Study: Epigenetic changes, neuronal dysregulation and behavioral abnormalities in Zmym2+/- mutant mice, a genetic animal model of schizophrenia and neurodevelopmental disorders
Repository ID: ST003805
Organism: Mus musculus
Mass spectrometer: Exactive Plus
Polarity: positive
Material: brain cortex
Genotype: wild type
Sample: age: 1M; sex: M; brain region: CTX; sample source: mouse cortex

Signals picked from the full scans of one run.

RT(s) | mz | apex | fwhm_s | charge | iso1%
576 | 807.575 | 1.4e5 | 7 | - | -
576 | 385.236 | 8.5e4 | 10 | - | -
576 | 458.422 | 7.3e4 | 5 | - | -
576 | 348.312 | 7.3e4 | 3 | - | -
576 | 624.642 | 3.9e5 | 3 | 1 | 47
576 | 833.717 | 1.4e5 | 2 | - | -
576 | 604.604 | 1.2e5 | 3 | - | -
576 | 529.464 | 8.3e4 | 4 | - | -
577 | 668.594 | 4.8e5 | 3 | 1 | 49
577 | 647.619 | 4.5e5 | 5 | - | -
577 | 868.609 | 2.1e5 | 3 | 1 | 63
577 | 558.511 | 2.0e5 | 9 | - | -
577 | 886.632 | 1.6e5 | 5 | - | -
577 | 740.605 | 1.1e5 | 4 | - | -
577 | 556.459 | 9.2e4 | 10 | - | -
577 | 628.605 | 3.3e5 | 3 | 1 | 41
577 | 615.582 | 2.7e5 | 3 | - | -
577 | 815.714 | 2.2e5 | 3 | 1 | 48
577 | 859.519 | 1.6e5 | 3 | - | -
577 | 622.614 | 1.5e5 | 4 | - | -
577 | 547.400 | 1.1e5 | 37 | - | -
577 | 651.653 | 1.0e5 | 3 | - | -
577 | 486.417 | 8.7e4 | 20 | - | -
577 | 774.540 | 6.4e5 | 4 | 1 | 43
577 | 620.563 | 1.0e5 | 3 | - | -
577 | 630.582 | 1.0e5 | 3 | - | -
577 | 453.359 | 1.0e5 | 11 | - | -
577 | 388.255 | 7.4e4 | 9 | - | -
577 | 797.626 | 1.4e5 | 5 | - | -
577 | 768.526 | 1.4e5 | 3 | - | -
577 | 842.529 | 1.0e5 | 5 | - | -
577 | 559.514 | 1.0e5 | 11 | - | -
578 | 608.599 | 3.0e5 | 3 | - | -
578 | 794.606 | 1.9e5 | 3 | - | -
578 | 269.212 | 8.9e4 | 3 | - | -
578 | 468.391 | 8.2e4 | 7 | - | -
578 | 589.557 | 1.2e5 | 5 | - | -
578 | 733.590 | 6.4e5 | 4 | - | -
578 | 796.622 | 2.6e5 | 6 | - | -
578 | 447.348 | 1.8e5 | 293 | - | -
578 | 874.676 | 9.2e4 | 5 | - | -
579 | 900.653 | 1.6e5 | 4 | - | -
579 | 748.587 | 1.4e5 | 4 | - | -
579 | 631.529 | 8.4e4 | 4 | - | -
579 | 795.611 | 1.1e5 | 6 | - | -
579 | 798.602 | 2.9e5 | 3 | - | -
579 | 850.637 | 2.9e5 | 4 | 1 | 43
579 | 626.573 | 2.2e5 | 5 | - | -
579 | 609.603 | 1.7e5 | 4 | - | -
579 | 284.295 | 1.4e5 | 299 | - | -
579 | 769.528 | 1.1e5 | 2 | - | -
579 | 456.370 | 1.0e5 | 16 | - | -
579 | 590.588 | 9.9e4 | 3 | - | -
579 | 740.640 | 8.3e4 | 5 | - | -
579 | 567.574 | 7.5e4 | 3 | - | -
579 | 842.729 | 6.8e5 | 3 | 1 | 27
579 | 828.650 | 4.0e5 | 4 | 1 | 59
579 | 688.590 | 3.6e5 | 3 | - | -
579 | 728.605 | 2.7e5 | 5 | - | -
579 | 868.737 | 2.2e5 | 3 | 1 | 75
579 | 555.536 | 2.1e5 | 3 | - | -
579 | 531.409 | 2.0e5 | 32 | - | -
579 | 556.539 | 1.3e5 | 2 | - | -
579 | 894.636 | 1.3e5 | 6 | - | -
579 | 524.563 | 1.2e5 | 67 | - | -
579 | 399.348 | 1.1e5 | 33 | - | -
579 | 500.396 | 1.1e5 | 9 | - | -
579 | 430.354 | 1.0e5 | 3 | - | -
579 | 638.609 | 9.0e4 | 3 | - | -
579 | 596.527 | 8.6e4 | 14 | - | -
579 | 427.379 | 8.4e4 | 9 | - | -
580 | 648.630 | 5.4e5 | 4 | 1 | 52
580 | 654.334 | 2.4e5 | 257 | - | -
580 | 484.400 | 1.5e5 | 100 | - | -
580 | 329.160 | 1.4e5 | 7 | - | -
580 | 299.259 | 1.3e5 | 4 | - | -
580 | 790.105 | 1.2e5 | 3 | - | -
580 | 344.300 | 1.0e5 | 8 | - | -
580 | 754.620 | 9.7e4 | 14 | - | -
580 | 582.511 | 9.1e4 | 16 | - | -
580 | 577.519 | 8.9e4 | 5 | - | -
580 | 369.301 | 8.9e4 | 24 | - | -
580 | 824.557 | 5.2e5 | 5 | 1 | 58
580 | 630.620 | 4.5e5 | 3 | 1 | 55
580 | 710.475 | 2.4e5 | 5 | 1 | 56
580 | 818.541 | 2.2e5 | 3 | 1 | 46
580 | 666.641 | 1.4e5 | 3 | 1 | 61
580 | 383.353 | 1.3e5 | 3 | - | -
580 | 425.400 | 9.1e4 | 11 | - | -
580 | 343.286 | 8.7e4 | 12 | - | -
580 | 467.411 | 8.2e4 | 15 | - | -
580 | 689.593 | 1.8e5 | 5 | - | -
580 | 598.469 | 1.2e5 | 5 | - | -
580 | 385.332 | 1.1e5 | 7 | - | -
580 | 568.459 | 1.1e5 | 19 | - | -
580 | 297.280 | 1.0e5 | 16 | - | -
580 | 528.427 | 1.0e5 | 39 | - | -
580 | 696.543 | 9.3e4 | 2 | - | -
580 | 531.479 | 8.6e4 | 10 | - | -
580 | 819.696 | 4.3e5 | 3 | 1 | 63
580 | 371.316 | 2.9e5 | 298 | - | -
580 | 397.332 | 1.6e5 | 5 | - | -
580 | 327.290 | 1.2e5 | 9 | - | -
580 | 655.337 | 1.1e5 | 18 | - | -
580 | 430.890 | 1.1e5 | 40 | - | -
580 | 514.412 | 1.0e5 | 30 | - | -
580 | 640.517 | 1.0e5 | 13 | - | -
580 | 280.103 | 8.3e4 | 4 | - | -
580 | 769.560 | 8.3e4 | 3 | - | -
581 | 343.296 | 2.7e5 | 71 | - | -
581 | 820.597 | 1.7e5 | 4 | - | -
581 | 729.609 | 1.3e5 | 8 | - | -
581 | 833.587 | 1.3e5 | 5 | - | -
581 | 917.644 | 1.2e5 | 4 | - | -
581 | 371.328 | 1.1e5 | 10 | - | -
581 | 726.626 | 1.1e5 | 5 | - | -
581 | 904.649 | 1.1e5 | 3 | - | -
581 | 251.048 | 9.6e4 | 28 | - | -
581 | 355.285 | 9.5e4 | 28 | - | -
581 | 515.415 | 9.1e4 | 3 | - | -
581 | 554.481 | 8.8e4 | 12 | - | -
581 | 365.306 | 7.7e4 | 6 | - | -
581 | 845.720 | 2.9e5 | 3 | 1 | 63
581 | 383.317 | 1.2e5 | 23 | - | -
581 | 909.533 | 1.1e5 | 4 | - | -
581 | 495.406 | 7.9e4 | 4 | - | -
581 | 652.625 | 1.6e5 | 4 | - | -
581 | 542.443 | 1.2e5 | 17 | - | -
581 | 596.490 | 1.1e5 | 24 | - | -
581 | 538.540 | 9.2e4 | 26 | - | -
581 | 393.337 | 8.0e4 | 7 | - | -
581 | 852.635 | 5.3e5 | 4 | 1 | 58
581 | 742.621 | 2.0e5 | 8 | 1 | 63
581 | 467.374 | 9.7e4 | 11 | - | -
581 | 791.565 | 9.0e4 | 10 | - | -
582 | 784.614 | 4.1e5 | 4 | - | -
582 | 634.614 | 2.9e5 | 3 | 1 | 47
582 | 817.688 | 2.6e5 | 2 | - | -
582 | 228.197 | 1.1e5 | 16 | - | -
582 | 921.638 | 1.1e5 | 3 | - | -
582 | 581.543 | 1.1e5 | 3 | - | -
582 | 477.371 | 1.1e5 | 30 | - | -
582 | 892.544 | 7.8e4 | 4 | - | -
582 | 576.537 | 7.6e4 | 2 | - | -
582 | 348.312 | 7.5e4 | 26 | - | -
582 | 302.270 | 1.7e5 | 11 | - | -
582 | 799.641 | 1.4e5 | 3 | - | -
582 | 584.526 | 9.6e4 | 11 | - | -
582 | 747.576 | 8.0e4 | 8 | - | -
582 | 584.490 | 8.8e4 | 12 | - | -
583 | 580.539 | 4.9e5 | 5 | - | -
583 | 848.662 | 3.3e5 | 5 | - | -
583 | 827.576 | 1.7e5 | 4 | - | -
583 | 451.452 | 1.7e5 | 5 | - | -
583 | 892.655 | 1.3e5 | 3 | - | -
583 | 468.479 | 1.3e5 | 3 | - | -
583 | 598.506 | 1.2e5 | 10 | - | -
583 | 236.063 | 1.1e5 | 2 | - | -
583 | 236.066 | 1.0e5 | 2 | - | -
583 | 584.454 | 9.9e4 | 14 | - | -
583 | 416.375 | 8.5e4 | 5 | - | -
583 | 299.259 | 7.3e4 | 4 | - | -
583 | 720.555 | 7.2e4 | 3 | - | -
583 | 269.212 | 7.7e4 | 68 | - | -
583 | 468.391 | 7.6e4 | 6 | - | -
583 | 686.522 | 7.3e4 | 3 | - | -
583 | 804.654 | 4.6e5 | 3 | 1 | 52
583 | 888.647 | 3.4e5 | 3 | 1 | 69
583 | 840.693 | 3.3e5 | 3 | 1 | 48
583 | 798.639 | 3.0e5 | 5 | - | -
583 | 854.606 | 1.4e5 | 6 | - | -
583 | 626.501 | 9.4e4 | 14 | - | -
583 | 793.560 | 9.2e4 | 13 | - | -
583 | 596.611 | 8.2e4 | 8 | - | -
583 | 570.510 | 7.3e4 | 3 | - | -
583 | 514.448 | 7.2e4 | 2 | - | -
583 | 826.572 | 3.8e5 | 3 | - | -
583 | 678.605 | 3.8e5 | 3 | 1 | 48
583 | 793.617 | 2.7e5 | 5 | 1 | 64
583 | 846.601 | 1.8e5 | 4 | - | -
583 | 762.641 | 9.4e4 | 3 | - | -
583 | 528.464 | 8.0e4 | 4 | - | -
583 | 363.290 | 7.8e4 | 2 | - | -
584 | 796.587 | 4.5e5 | 4 | 1 | 47
584 | 800.556 | 3.0e5 | 5 | 1 | 55
584 | 685.519 | 1.8e5 | 3 | - | -
584 | 849.665 | 2.3e5 | 4 | - | -
584 | 878.642 | 1.8e5 | 3 | 1 | 68
584 | 894.631 | 9.8e4 | 4 | - | -
584 | 597.547 | 9.7e4 | 4 | - | -
584 | 858.528 | 9.6e4 | 8 | - | -
584 | 351.290 | 7.9e4 | 2 | - | -
584 | 885.535 | 7.8e4 | 5 | - | -
584 | 482.531 | 7.2e4 | 6 | - | -
584 | 635.503 | 4.0e5 | 4 | 1 | 46
584 | 330.301 | 1.2e5 | 2 | - | -
585 | 601.519 | 6.4e5 | 4 | - | -
585 | 923.610 | 3.7e5 | 6 | 1 | 51
585 | 610.579 | 2.4e5 | 4 | 1 | 49
585 | 907.623 | 1.2e5 | 6 | - | -
585 | 596.563 | 3.6e5 | 3 | 1 | 32
585 | 722.598 | 7.2e4 | 2 | - | -
586 | 602.522 | 2.7e5 | 3 | - | -
586 | 906.621 | 1.8e5 | 6 | - | -
586 | 866.593 | 1.1e5 | 6 | 1 | 57
586 | 999.292 | 9.5e4 | 3 | 1 | 88
586 | 427.379 | 7.5e4 | 8 | - | -
586 | 581.553 | 4.6e5 | 3 | 1 | 42
586 | 844.610 | 4.1e5 | 6 | 1 | 51
586 | 612.595 | 2.6e5 | 4 | 1 | 39
586 | 240.269 | 1.1e5 | 3 | - | -
586 | 660.594 | 9.8e4 | 4 | - | -
586 | 654.569 | 8.7e4 | 7 | - | -
587 | 603.535 | 5.7e5 | 4 | 1 | 48
587 | 651.535 | 2.8e5 | 3 | 1 | 49
587 | 646.579 | 2.2e5 | 3 | 1 | 38
587 | 903.656 | 2.0e5 | 3 | 1 | 80
587 | 685.438 | 1.7e5 | 9 | - | -
587 | 851.644 | 1.4e5 | 3 | - | -
587 | 598.579 | 1.4e5 | 4 | 1 | 41
587 | 563.543 | 1.2e5 | 3 | 1 | 40
587 | 617.493 | 1.1e5 | 3 | - | -
587 | 858.682 | 1.1e5 | 6 | - | -
587 | 830.607 | 9.6e4 | 6 | 1 | 77
587 | 389.306 | 8.5e4 | 3 | - | -
587 | 624.238 | 7.6e4 | 4 | 1 | 60
587 | 920.646 | 2.9e5 | 3 | 1 | 55
587 | 569.435 | 1.2e5 | 7 | - | -
587 | 998.293 | 9.6e4 | 3 | - | -
587 | 426.320 | 1.3e5 | 4 | 2 | 46
588 | 553.462 | 3.0e5 | 10 | - | -
588 | 656.598 | 1.3e5 | 3 | - | -
588 | 457.273 | 1.2e5 | 9 | - | -
588 | 653.551 | 1.0e5 | 4 | - | -
588 | 878.667 | 7.7e4 | 2 | - | -
588 | 828.590 | 2.4e5 | 4 | 1 | 45
588 | 556.532 | 9.9e4 | 8 | - | -
588 | 830.669 | 7.2e4 | 6 | - | -
589 | 675.535 | 3.4e5 | 3 | 1 | 52
589 | 670.579 | 2.6e5 | 3 | 1 | 49
589 | 854.654 | 9.3e4 | 4 | - | -
589 | 691.509 | 8.1e4 | 3 | - | -
589 | 744.593 | 3.3e5 | 5 | 1 | 56
589 | 780.671 | 3.1e5 | 3 | 1 | 44
589 | 836.638 | 2.4e5 | 2 | 1 | 41
589 | 270.978 | 1.3e5 | 5 | - | -
589 | 684.595 | 1.3e5 | 3 | - | -
589 | 922.773 | 1.1e5 | 6 | 1 | 79
589 | 686.441 | 9.8e4 | 9 | - | -
589 | 654.641 | 7.6e4 | 4 | - | -
589 | 226.952 | 9.8e4 | 8 | - | -
590 | 669.545 | 5.7e5 | 3 | 1 | 41
590 | 808.619 | 2.5e5 | 4 | - | -
590 | 800.620 | 3.7e5 | 5 | 1 | 54
590 | 678.605 | 1.5e5 | 3 | - | -
590 | 784.616 | 1.3e5 | 5 | - | -
590 | 554.464 | 1.1e5 | 9 | - | -
590 | 372.320 | 7.5e4 | 34 | - | -
590 | 665.593 | 2.1e5 | 4 | - | -
590 | 577.482 | 1.0e5 | 7 | 1 | 60
590 | 732.650 | 9.5e4 | 3 | - | -
590 | 685.519 | 9.5e4 | 2 | - | -
591 | 908.652 | 6.1e5 | 3 | 1 | 54
591 | 864.648 | 5.8e5 | 5 | 1 | 56
591 | 604.604 | 3.5e5 | 3 | 1 | 49
591 | 952.616 | 3.1e5 | 2 | 1 | 56
591 | 744.637 | 1.5e5 | 7 | 1 | 51
591 | 288.923 | 9.5e4 | 7 | - | -
591 | 748.586 | 9.3e4 | 5 | - | -
591 | 749.593 | 9.1e4 | 9 | - | -
591 | 949.625 | 9.1e4 | 3 | - | -
591 | 743.624 | 7.8e4 | 8 | - | -
591 | 327.009 | 7.8e4 | 21 | - | -
591 | 946.599 | 7.7e4 | 3 | - | -
591 | 302.939 | 7.4e4 | 8 | - | -
591 | 627.534 | 3.3e5 | 3 | 1 | 29
591 | 677.550 | 2.6e5 | 3 | 1 | 39
591 | 758.652 | 1.8e5 | 7 | - | -
591 | 826.708 | 1.4e5 | 3 | - | -
591 | 806.690 | 8.6e4 | 5 | - | -
591 | 804.266 | 8.2e4 | 4 | - | -
591 | 794.612 | 8.3e4 | 3 | - | -
591 | 722.668 | 7.4e4 | 2 | - | -
592 | 339.290 | 7.1e5 | 3 | 1 | 20
592 | 695.560 | 6.9e5 | 3 | 1 | 40
592 | 605.551 | 5.3e5 | 3 | 1 | 45
592 | 341.306 | 5.0e5 | 4 | 1 | 24
592 | 825.703 | 4.3e5 | 3 | - | -
592 | 804.650 | 3.6e5 | 4 | 1 | 60
592 | 623.561 | 1.6e5 | 4 | 1 | 53
592 | 624.621 | 1.2e5 | 3 | - | -
592 | 681.616 | 1.2e5 | 3 | - | -
592 | 711.534 | 9.0e4 | 3 | 1 | 70
592 | 704.621 | 3.7e5 | 3 | 1 | 67
592 | 623.584 | 1.3e5 | 3 | - | -
592 | 930.637 | 1.2e5 | 3 | - | -
592 | 759.656 | 1.2e5 | 5 | - | -
592 | 637.598 | 9.6e4 | 4 | - | -
592 | 430.354 | 7.5e4 | 34 | - | -
592 | 855.692 | 2.1e5 | 3 | 1 | 61
592 | 470.422 | 1.2e5 | 13 | - | -
592 | 643.599 | 1.1e5 | 4 | - | -
592 | 458.385 | 1.0e5 | 13 | - | -
592 | 686.610 | 1.0e5 | 4 | 1 | 68
592 | 266.285 | 8.8e4 | 3 | - | -
592 | 365.306 | 9.4e4 | 20 | - | -
592 | 806.572 | 8.9e4 | 15 | - | -
593 | 622.578 | 3.7e5 | 3 | - | -
593 | 484.437 | 8.6e4 | 23 | - | -
593 | 610.506 | 7.4e4 | 28 | - | -
593 | 666.641 | 6.0e5 | 4 | 1 | 46
593 | 935.655 | 5.4e5 | 5 | 1 | 44
593 | 918.663 | 5.0e5 | 4 | 1 | 58
593 | 572.527 | 4.0e5 | 8 | 1 | 43
593 | 646.578 | 3.6e5 | 3 | 1 | 43
593 | 672.594 | 3.5e5 | 3 | 1 | 53
593 | 912.646 | 2.9e5 | 4 | 1 | 57
593 | 636.594 | 2.0e5 | 4 | - | -
593 | 782.571 | 1.9e5 | 8 | - | -
593 | 756.636 | 1.6e5 | 5 | 1 | 61
593 | 934.629 | 1.3e5 | 3 | - | -
593 | 929.637 | 1.3e5 | 4 | - | -
593 | 839.704 | 1.2e5 | 3 | - | -
593 | 926.662 | 1.1e5 | 4 | - | -
593 | 486.380 | 9.3e4 | 3 | - | -
593 | 584.490 | 8.6e4 | 15 | - | -
593 | 481.426 | 8.5e4 | 6 | - | -
593 | 624.592 | 7.9e4 | 4 | - | -
593 | 598.506 | 7.9e4 | 17 | - | -
593 | 660.594 | 1.6e5 | 4 | 1 | 38
593 | 361.274 | 1.6e5 | 3 | - | -
593 | 706.685 | 1.6e5 | 3 | - | -
593 | 638.609 | 1.0e5 | 5 | - | -
593 | 582.511 | 1.0e5 | 9 | - | -
593 | 890.666 | 9.6e4 | 3 | - | -
593 | 500.432 | 9.3e4 | 18 | - | -
593 | 389.306 | 8.7e4 | 4 | - | -
593 | 886.748 | 8.4e4 | 3 | - | -
594 | 848.169 | 2.1e5 | 3 | - | -
594 | 607.567 | 1.2e5 | 5 | - | -
594 | 554.481 | 9.5e4 | 8 | - | -
594 | 682.489 | 7.6e4 | 30 | - | -
594 | 425.363 | 1.3e5 | 39 | - | -
594 | 668.349 | 1.1e5 | 22 | - | -
594 | 568.495 | 9.3e4 | 19 | - | -
594 | 640.516 | 7.7e4 | 10 | - | -
594 | 962.690 | 1.6e5 | 5 | 1 | 61
594 | 456.405 | 1.2e5 | 25 | - | -
594 | 707.686 | 1.0e5 | 4 | - | -
594 | 472.401 | 9.1e4 | 34 | - | -
594 | 400.343 | 9.5e4 | 32 | - | -
594 | 986.650 | 8.9e4 | 4 | - | -
594 | 388.343 | 7.7e4 | 277 | - | -
595 | 851.764 | 1.3e5 | 4 | - | -
595 | 526.412 | 8.6e4 | 22 | - | -
595 | 425.400 | 7.2e4 | 10 | - | -
595 | 686.585 | 1.3e5 | 4 | 1 | 67
595 | 564.527 | 8.5e4 | 5 | - | -
595 | 226.181 | 7.5e4 | 14 | - | -
595 | 816.704 | 4.7e5 | 4 | 1 | 29
595 | 599.545 | 7.8e4 | 10 | - | -
595 | 774.639 | 4.3e5 | 3 | 1 | 50
595 | 855.715 | 2.8e5 | 3 | 1 | 30
595 | 754.574 | 1.7e5 | 3 | 1 | 52
595 | 465.468 | 1.1e5 | 6 | - | -
595 | 770.608 | 9.8e4 | 4 | 1 | 56
595 | 784.616 | 9.7e4 | 3 | - | -
595 | 453.358 | 7.6e4 | 7 | - | -
595 | 858.527 | 7.4e4 | 11 | - | -
596 | 667.608 | 3.2e5 | 5 | - | -
596 | 658.590 | 1.1e5 | 6 | - | -
596 | 444.406 | 7.9e4 | 34 | - | -
596 | 631.567 | 9.2e4 | 4 | - | -
596 | 465.394 | 7.3e4 | 111 | - | -
596 | 680.620 | 2.5e5 | 4 | 1 | 56
596 | 800.699 | 2.3e5 | 4 | - | -
596 | 798.638 | 1.3e5 | 4 | 1 | 43
596 | 785.671 | 9.3e4 | 11 | - | -
597 | 822.681 | 5.4e5 | 3 | 1 | 43
597 | 657.587 | 4.6e5 | 10 | - | -
597 | 598.542 | 1.5e5 | 11 | - | -
597 | 888.646 | 9.1e4 | 3 | - | -
597 | 666.605 | 7.0e5 | 5 | - | -
597 | 803.694 | 2.2e5 | 3 | - | -
597 | 482.494 | 1.1e5 | 5 | - | -
597 | 677.514 | 1.0e5 | 4 | - | -
597 | 668.612 | 9.6e4 | 4 | - | -
597 | 624.630 | 8.8e4 | 5 | 1 | 64
597 | 646.612 | 7.9e4 | 2 | - | -
597 | 661.540 | 5.2e5 | 5 | 1 | 42
597 | 687.535 | 1.1e5 | 3 | - | -
597 | 603.498 | 7.4e4 | 6 | - | -
598 | 830.607 | 2.4e5 | 3 | 1 | 67
598 | 852.592 | 1.1e5 | 3 | 1 | 48
598 | 868.682 | 4.6e5 | 6 | 1 | 64
598 | 936.619 | 3.9e5 | 3 | 1 | 60
598 | 914.636 | 1.8e5 | 3 | - | -
598 | 930.603 | 1.1e5 | 3 | 1 | 65
599 | 1021.598 | 1.0e5 | 3 | - | -
599 | 811.642 | 9.9e4 | 3 | - | -
